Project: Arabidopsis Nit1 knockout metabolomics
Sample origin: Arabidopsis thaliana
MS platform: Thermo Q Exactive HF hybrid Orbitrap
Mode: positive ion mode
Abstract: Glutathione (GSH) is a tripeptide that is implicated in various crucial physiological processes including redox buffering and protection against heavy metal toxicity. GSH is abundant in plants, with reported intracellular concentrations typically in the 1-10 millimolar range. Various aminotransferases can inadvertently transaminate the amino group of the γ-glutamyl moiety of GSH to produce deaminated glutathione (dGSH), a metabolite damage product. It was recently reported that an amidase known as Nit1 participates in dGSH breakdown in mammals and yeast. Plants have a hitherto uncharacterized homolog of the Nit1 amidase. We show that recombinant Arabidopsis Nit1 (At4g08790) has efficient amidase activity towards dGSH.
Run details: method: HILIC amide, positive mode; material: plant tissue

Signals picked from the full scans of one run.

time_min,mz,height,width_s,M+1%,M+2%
0.04,146.0636,3.7e6,7,-,-
0.05,61.0400,1.4e6,3,-,-
0.10,61.0400,1.5e6,4,-,-
0.11,88.0759,3.6e6,3,-,-
0.11,118.0653,1.8e6,6,-,-
0.14,88.0759,3.5e6,2,-,-
0.15,92.0371,1.1e6,3,8,-
0.21,88.0758,3.6e6,5,-,-
0.21,92.0371,1.0e6,3,-,-
0.26,88.0758,3.8e6,5,-,-
0.26,118.0653,1.8e6,8,-,-
0.26,74.0966,7.6e5,5,-,-
0.27,61.0400,1.5e6,8,-,-
0.28,146.0636,3.7e6,11,-,-
0.29,170.1178,3.9e6,60,-,-
0.29,144.9824,2.8e6,10,-,-
0.29,130.0501,1.4e6,10,-,-
0.34,88.0759,3.6e6,2,-,-
0.35,146.0636,3.6e6,5,-,-
0.38,61.0400,1.5e6,3,-,-
0.40,118.0653,1.8e6,5,-,-
0.42,130.0501,1.3e6,8,-,-
0.43,88.0758,3.7e6,5,-,-
0.44,118.0653,1.8e6,8,-,-
0.46,88.0759,3.7e6,6,-,-
0.48,92.0370,8.5e5,2,-,-
0.48,130.0501,1.6e6,4,-,-
0.48,61.0400,1.5e6,7,1,-
0.49,144.9824,2.9e6,20,-,-
0.49,130.1592,1.8e6,45,-,-
0.49,146.9805,1.4e6,44,-,-
0.50,146.0636,3.6e6,7,-,-
0.51,92.0371,1.2e6,1,-,-
0.55,61.0400,1.5e6,6,-,-
0.55,130.0501,1.3e6,8,-,-
0.57,118.0653,1.8e6,5,-,-
0.58,92.0371,8.9e5,2,-,-
0.59,146.0636,3.6e6,12,-,-
0.63,88.0759,3.9e6,10,-,-
0.67,61.0400,1.4e6,2,-,-
0.68,118.0653,1.8e6,5,-,-
0.73,61.0400,1.5e6,4,-,-
0.75,88.0759,3.7e6,4,-,-
0.76,118.0653,1.8e6,4,-,-
0.77,130.0501,1.2e6,5,-,-
0.78,146.0636,3.3e6,7,-,-
0.78,61.0400,1.5e6,4,-,-
0.78,130.1592,1.7e6,6,-,-
0.82,88.0759,3.7e6,7,-,-
0.82,118.0653,1.7e6,4,-,-
0.82,61.0400,1.4e6,2,-,-
0.86,130.0501,1.2e6,3,-,-
0.86,610.1852,9.3e5,2,55,43
0.87,680.4815,4.8e6,2,48,11
0.87,708.5132,8.6e5,2,45,-
0.87,608.5259,1.6e6,2,41,-
0.87,610.5415,1.4e6,2,37,7
0.88,518.3696,1.2e6,2,33,-
0.88,61.0400,1.1e6,16,-,-
0.88,391.2850,9.1e5,2,29,-
0.89,149.0233,1.9e6,2,-,-
0.89,376.3064,1.5e6,2,20,-
0.89,130.1593,1.5e6,7,-,-
0.89,359.2799,1.1e6,2,-,-
0.89,531.4088,9.2e5,2,40,-
0.90,364.2700,5.7e6,2,17,-
0.90,347.2434,2.4e6,2,18,-
0.90,259.1909,1.0e6,2,16,-
0.91,149.0236,7.3e6,1,8,-
0.91,205.0863,2.2e6,2,11,-
0.91,317.1155,1.2e6,2,-,-
0.91,313.1438,7.9e5,2,-,-
0.91,227.2009,1.5e6,2,-,-
0.91,231.1594,1.4e6,2,-,-
0.91,607.2924,9.6e5,2,47,-
0.92,88.0759,3.4e6,3,-,-
0.92,267.1725,1.3e6,2,13,-
0.92,237.1853,9.3e5,2,15,-
0.94,160.0760,5.5e6,2,10,-
0.94,146.0636,3.1e6,3,-,-
0.94,236.1133,1.4e6,2,-,-
0.94,230.1755,8.9e5,2,-,-
0.94,195.1384,8.7e5,3,15,-
0.95,338.3423,3.8e6,2,26,-
0.95,235.1480,1.9e6,2,-,-
0.95,277.1287,1.4e6,2,-,-
0.95,181.1226,9.8e5,3,14,-
0.95,871.5742,9.7e5,2,63,20
0.95,226.1806,7.2e6,2,15,-
0.95,237.0697,5.0e6,2,11,-
0.95,228.1963,2.7e6,2,14,-
0.95,95.0493,2.1e6,2,-,-
0.95,244.1912,2.1e6,2,15,-
0.95,211.1334,1.9e6,2,14,-
0.95,228.1600,1.1e6,2,11,-
0.95,208.1701,8.9e5,2,-,-
0.95,209.1541,8.1e5,4,-,-
0.96,158.1542,4.9e6,2,10,-
0.96,144.9824,2.9e6,16,-,-
0.96,192.1386,2.1e6,2,13,-
0.96,202.1441,1.9e6,2,-,-
0.96,153.0913,1.4e6,3,9,-
0.96,185.1176,1.1e6,2,11,-
0.96,130.0653,1.1e6,1,-,-
0.97,239.1282,4.1e6,2,14,-
0.97,163.0756,2.8e6,2,-,-
0.97,176.0709,2.0e6,2,-,-
0.97,223.0540,1.5e6,2,-,-
0.97,167.1070,1.5e6,4,9,-
0.97,450.2342,1.2e6,2,-,-
0.97,172.1698,8.5e5,2,-,-
0.97,191.1645,8.2e5,2,-,-
0.97,233.0383,7.7e5,2,-,-
0.97,183.1019,7.7e5,3,-,-
0.98,217.1074,4.3e6,2,10,-
0.98,183.0784,2.9e6,2,6,-
0.98,332.2801,2.6e6,2,22,-
0.98,169.0862,2.0e6,2,-,-
0.98,234.1341,1.9e6,2,10,-
0.98,191.1797,1.3e6,2,-,-
0.98,216.1597,8.9e5,3,-,-
0.98,186.1129,8.6e5,3,9,-
0.98,205.0976,5.9e6,2,12,-
0.98,158.0273,4.4e6,8,7,-
0.98,177.1489,1.5e6,2,-,-
0.98,179.0852,1.2e6,2,-,-
0.98,179.0641,1.2e6,2,-,-
0.99,376.3064,1.1e6,2,-,-
0.99,181.1338,1.1e6,2,-,-
0.99,235.1544,8.5e5,2,-,-
0.99,107.0857,7.8e5,8,-,-
1.00,123.1170,1.7e6,3,10,-
1.00,422.3749,1.4e6,2,32,-
1.00,169.1226,1.3e6,3,9,-
1.00,228.0870,9.3e5,2,-,-
1.00,225.1488,9.3e5,3,-,-
1.01,131.1068,6.5e6,2,7,-
1.01,201.0662,2.0e6,2,-,-
1.01,225.9783,1.6e6,2,-,-
1.01,554.5151,9.6e5,2,35,-
1.01,227.9766,7.8e5,2,-,-
1.01,256.2276,7.7e5,2,-,-
1.02,73.0649,4.8e6,2,-,-
1.02,258.1340,2.3e6,2,-,-
1.02,116.0531,1.5e6,2,-,-
1.02,248.1141,1.5e6,1,-,-
1.02,109.1014,1.3e6,2,-,-
1.02,149.0599,1.2e6,2,-,-
1.02,291.0802,1.0e6,2,-,-
1.02,211.0969,9.4e5,2,-,-
1.02,189.1488,8.9e5,2,-,-
1.02,117.0912,8.9e5,3,-,-
1.02,180.1596,6.0e6,2,9,-
1.02,184.1335,3.3e6,3,11,-
1.03,279.1563,4.7e6,2,13,8
1.03,170.1001,3.7e6,2,-,-
1.03,272.0544,3.5e6,2,-,-
1.03,256.0803,2.7e6,2,-,-
1.03,250.1784,1.0e6,2,-,-
1.03,266.1524,9.9e5,2,-,-
1.03,211.1696,9.2e5,2,-,-
1.03,432.2387,8.2e5,2,29,-
1.04,238.0899,8.4e5,2,-,-
1.05,239.1281,4.5e6,2,13,-
1.05,453.1738,4.0e6,2,-,-
1.05,160.0759,3.2e6,2,-,-
1.05,256.1546,2.5e6,2,-,-
1.05,404.2407,1.7e6,2,-,-
1.05,279.0939,1.3e6,2,9,-
1.05,146.0603,1.2e6,2,-,-
1.05,273.1236,9.7e5,2,-,-
1.05,154.0434,9.4e5,2,-,-
1.05,172.1466,8.5e5,2,-,-
1.05,404.2076,7.6e5,1,-,-
1.05,102.1279,4.0e6,4,8,-
1.05,214.1804,3.2e6,3,15,-
1.05,107.0704,3.0e6,4,-,-
1.05,89.0599,2.3e6,4,-,-
1.05,259.1080,2.1e6,2,-,-
1.05,265.1405,1.7e6,2,-,-
1.05,156.0843,1.5e6,2,-,-
1.05,87.0806,8.9e5,1,-,-
1.05,242.0649,7.8e5,1,-,-
1.06,183.1019,4.9e6,2,7,-
1.06,243.9956,3.1e6,2,-,-
1.06,218.1391,2.8e6,2,-,-
1.06,166.1230,1.3e6,2,-,-
1.06,323.9526,1.2e6,2,-,-
1.06,216.1420,1.1e6,2,-,-
1.06,176.0709,1.0e6,2,-,-
1.06,210.0079,9.0e5,2,-,-
1.07,173.1651,2.3e6,2,-,-
1.07,200.1649,2.2e6,2,-,-
1.07,307.1878,1.9e6,2,-,-
1.07,142.1229,1.5e6,2,-,-
1.07,92.0371,1.1e6,3,-,-
1.07,235.1367,1.1e6,2,-,-
1.07,251.1251,8.7e5,1,-,-
1.07,169.0611,8.1e5,2,-,-
1.08,172.0971,1.4e6,3,-,-
